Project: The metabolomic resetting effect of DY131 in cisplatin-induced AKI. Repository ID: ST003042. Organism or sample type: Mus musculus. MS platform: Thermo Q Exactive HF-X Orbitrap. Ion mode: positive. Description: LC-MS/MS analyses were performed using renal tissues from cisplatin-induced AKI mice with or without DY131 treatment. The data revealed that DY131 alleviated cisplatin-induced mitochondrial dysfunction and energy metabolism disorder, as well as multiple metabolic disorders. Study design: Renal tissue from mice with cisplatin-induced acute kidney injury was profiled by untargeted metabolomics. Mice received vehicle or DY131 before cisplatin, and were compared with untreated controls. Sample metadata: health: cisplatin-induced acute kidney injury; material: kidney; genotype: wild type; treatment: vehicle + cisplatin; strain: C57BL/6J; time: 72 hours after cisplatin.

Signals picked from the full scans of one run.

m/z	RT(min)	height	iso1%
625.5	3.59	1.8e6	41
651.5	3.59	7.2e5	54
902.6	3.59	6.0e5	51
496.3	3.61	1.4e7	-
887.6	3.61	1.2e6	56
466.3	3.61	7.9e5	25
100.0	3.62	3.0e6	-
464.3	3.62	2.0e6	26
599.5	3.62	1.7e6	36
623.5	3.62	7.2e5	-
552.4	3.62	4.9e5	-
876.6	3.62	4.5e5	51
502.3	3.64	2.3e6	26
361.3	3.64	6.9e5	24
259.1	3.64	5.1e5	-
812.5	3.65	5.2e6	44
836.5	3.65	8.9e5	47
538.4	3.65	7.8e5	-
810.5	3.65	6.5e5	53
494.3	3.65	6.0e5	-
462.3	3.65	4.9e5	-
524.4	3.67	1.0e8	22
438.3	3.67	1.7e6	25
546.4	3.67	9.9e5	-
603.5	3.67	7.5e5	36
601.5	3.67	5.3e5	42
470.4	3.67	5.1e5	34
522.4	3.68	1.3e7	25
510.4	3.70	2.6e6	25
784.5	3.70	1.4e6	42
123.1	3.70	8.8e5	14
216.1	3.70	8.3e5	-
1019.7	3.70	5.5e5	60
496.3	3.71	1.4e8	36
520.3	3.71	1.0e7	30
442.4	3.71	3.7e6	27
444.4	3.71	1.5e6	34
788.5	3.71	8.5e5	48
575.5	3.71	7.7e5	36
104.1	3.71	6.6e5	-
